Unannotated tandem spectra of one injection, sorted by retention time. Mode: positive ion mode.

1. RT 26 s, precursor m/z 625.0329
m/e | RA
----- | -----
622.0284 | 1.00
623.0317 | 0.19
540.0070 | 0.12
477.9900 | 0.04
558.0154 | 0.04
475.9943 | 0.03
393.9718 | 0.03
455.9866 | 0.03

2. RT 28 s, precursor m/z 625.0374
m/e | RA
----- | -----
622.0289 | 1.00
623.0325 | 0.19
540.0065 | 0.12
477.9897 | 0.04
558.0156 | 0.03
475.9943 | 0.02
393.9703 | 0.02
455.9873 | 0.02

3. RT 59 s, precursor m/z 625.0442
m/e | RA
----- | -----
622.0285 | 1.00
623.0311 | 0.18
540.0062 | 0.12
477.9896 | 0.05
558.0167 | 0.04
475.9946 | 0.03
393.9702 | 0.03
455.9856 | 0.02

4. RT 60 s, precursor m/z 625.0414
m/e | RA
----- | -----
622.0292 | 1.00
623.0324 | 0.19
540.0062 | 0.13
477.9887 | 0.06
558.0181 | 0.05
393.9711 | 0.03
475.9931 | 0.03
455.9894 | 0.03
413.9772 | 0.02

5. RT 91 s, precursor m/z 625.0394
m/e | RA
----- | -----
622.0291 | 1.00
623.0322 | 0.19
540.0054 | 0.13
477.9884 | 0.05
558.0168 | 0.04
475.9929 | 0.03
393.9697 | 0.02
455.9890 | 0.02

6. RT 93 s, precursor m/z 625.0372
m/e | RA
----- | -----
622.0284 | 1.00
623.0316 | 0.19
540.0060 | 0.12
477.9893 | 0.05
558.0176 | 0.04
393.9696 | 0.03
475.9936 | 0.02
455.9878 | 0.02

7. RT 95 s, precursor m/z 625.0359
m/e | RA
----- | -----
622.0286 | 1.00
623.0323 | 0.19
540.0066 | 0.12
477.9893 | 0.05
558.0164 | 0.04
393.9710 | 0.03
475.9938 | 0.03

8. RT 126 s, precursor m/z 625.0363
m/e | RA
----- | -----
622.0291 | 1.00
623.0317 | 0.18
540.0062 | 0.12
477.9905 | 0.04
558.0196 | 0.04
393.9709 | 0.03
455.9880 | 0.02
475.9927 | 0.02

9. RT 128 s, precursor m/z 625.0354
m/e | RA
----- | -----
622.0286 | 1.00
623.0320 | 0.18
540.0065 | 0.13
477.9889 | 0.05
558.0154 | 0.04
393.9709 | 0.03
475.9932 | 0.03
455.9869 | 0.02

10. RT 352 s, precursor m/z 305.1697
m/e | RA
----- | -----
165.0481 | 1.00
164.0404 | 0.85
305.1670 | 0.29
166.0509 | 0.10
133.0734 | 0.09
163.0299 | 0.06
119.0818 | 0.04
132.0640 | 0.04

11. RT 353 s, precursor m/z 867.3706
m/e | RA
----- | -----
453.1682 | 1.00
437.1929 | 0.46
454.1705 | 0.28
455.1685 | 0.09
123.0415 | 0.08
439.2045 | 0.08
438.1971 | 0.07
456.1723 | 0.06
179.0722 | 0.05
137.0950 | 0.04

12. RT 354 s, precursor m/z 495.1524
m/e | RA
----- | -----
437.1923 | 1.00
438.1989 | 0.31
493.2928 | 0.18
193.0845 | 0.06
453.1559 | 0.06
367.1790 | 0.05
308.0974 | 0.05

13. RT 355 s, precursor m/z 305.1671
m/e | RA
----- | -----
165.0477 | 1.00
164.0405 | 0.59
305.1681 | 0.45
166.0479 | 0.13
303.3069 | 0.13
167.0476 | 0.08
163.0301 | 0.07
285.2940 | 0.06
302.3033 | 0.04
116.9850 | 0.04

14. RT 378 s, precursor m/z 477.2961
m/e | RA
----- | -----
477.2958 | 1.00
475.3225 | 0.06
123.0811 | 0.06
123.0406 | 0.05
286.1862 | 0.05

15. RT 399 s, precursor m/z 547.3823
m/e | RA
----- | -----
547.3829 | 1.00
99.0448 | 0.07
157.0203 | 0.05
155.0695 | 0.05
179.0676 | 0.04
545.2383 | 0.04

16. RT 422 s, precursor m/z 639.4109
m/e | RA
----- | -----
639.4065 | 1.00
123.0436 | 0.04
123.0803 | 0.04
209.0762 | 0.03
637.3123 | 0.03
339.2240 | 0.03
255.1248 | 0.03
297.1675 | 0.03

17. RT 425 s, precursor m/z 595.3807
m/e | RA
----- | -----
595.3821 | 1.00
137.0565 | 0.07
345.2386 | 0.04
593.3191 | 0.04
291.1181 | 0.04
151.1498 | 0.04
311.1485 | 0.04

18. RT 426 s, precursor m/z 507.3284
m/e | RA
----- | -----
507.3281 | 1.00
191.0713 | 0.04
123.0432 | 0.03

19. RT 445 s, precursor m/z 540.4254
m/e | RA
----- | -----
340.3210 | 1.00
283.2614 | 0.32
341.3224 | 0.25
540.4211 | 0.24
123.1159 | 0.21
284.2687 | 0.17
102.0914 | 0.14
267.1231 | 0.07
123.0417 | 0.06
181.0861 | 0.05

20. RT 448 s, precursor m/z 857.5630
m/e | RA
----- | -----
857.5604 | 1.00
123.0429 | 0.15
181.0798 | 0.09
383.1643 | 0.06
193.0825 | 0.06
295.1489 | 0.06
249.1502 | 0.06
511.1380 | 0.05

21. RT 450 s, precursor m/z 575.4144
m/e | RA
----- | -----
575.4146 | 1.00
197.0766 | 0.04
211.0955 | 0.04
138.0669 | 0.04

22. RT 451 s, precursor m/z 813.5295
m/e | RA
----- | -----
813.5303 | 1.00
233.0311 | 0.04

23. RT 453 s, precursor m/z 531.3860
m/e | RA
----- | -----
531.3839 | 1.00
137.0587 | 0.14
123.0400 | 0.07

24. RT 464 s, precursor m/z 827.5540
m/e | RA
----- | -----
827.5515 | 1.00
237.1042 | 0.10
181.0856 | 0.08
343.1829 | 0.07
293.1421 | 0.06
197.0759 | 0.05
235.1302 | 0.05

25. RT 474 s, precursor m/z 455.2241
m/e | RA
----- | -----
209.0798 | 1.00
137.0566 | 0.68
157.0974 | 0.56
179.0694 | 0.54
121.0633 | 0.50
123.0400 | 0.45
151.0715 | 0.42
164.0803 | 0.41
179.1090 | 0.41
343.2260 | 0.41

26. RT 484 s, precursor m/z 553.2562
m/e | RA
----- | -----
553.2553 | 1.00
550.6353 | 0.09
123.0411 | 0.05
419.1913 | 0.05
195.0994 | 0.04
121.0610 | 0.03
121.1038 | 0.03
209.0797 | 0.03
325.1594 | 0.02
251.1255 | 0.02

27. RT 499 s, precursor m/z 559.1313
m/e | RA
----- | -----
559.1317 | 1.00
123.0429 | 0.11
195.0999 | 0.06
237.1111 | 0.05
223.0958 | 0.05
301.2130 | 0.04
357.0738 | 0.04
296.1534 | 0.04
121.0649 | 0.04
197.0729 | 0.04

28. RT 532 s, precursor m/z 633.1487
m/e | RA
----- | -----
633.1498 | 1.00
329.1540 | 0.08
181.0837 | 0.06
237.1090 | 0.06
369.1872 | 0.05
123.0418 | 0.05
631.3627 | 0.05
184.8877 | 0.05
293.1382 | 0.04
197.0750 | 0.04

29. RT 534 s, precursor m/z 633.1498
m/e | RA
----- | -----
633.1478 | 1.00
357.0670 | 0.08
329.1550 | 0.06
123.0421 | 0.05
223.0628 | 0.04
197.0787 | 0.03
356.0756 | 0.03
237.1067 | 0.03
631.3336 | 0.02
631.4863 | 0.02

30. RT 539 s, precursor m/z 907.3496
m/e | RA
----- | -----
907.3491 | 1.00
195.0975 | 0.01
886.3680 | 0.01
123.0403 | 0.01
209.0812 | 0.01
455.2214 | 0.01
341.1669 | 0.01
515.1913 | 0.01
181.0878 | 0.01
311.1456 | 0.01

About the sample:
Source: Rhinoceros unicornis
Acquired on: maXis
Preparation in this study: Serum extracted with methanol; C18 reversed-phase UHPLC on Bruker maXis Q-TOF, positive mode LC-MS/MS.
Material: serum
Extract: methanol
Treatment: undigested
Title: SD Zoo - Rhino serum - 2020
Accession: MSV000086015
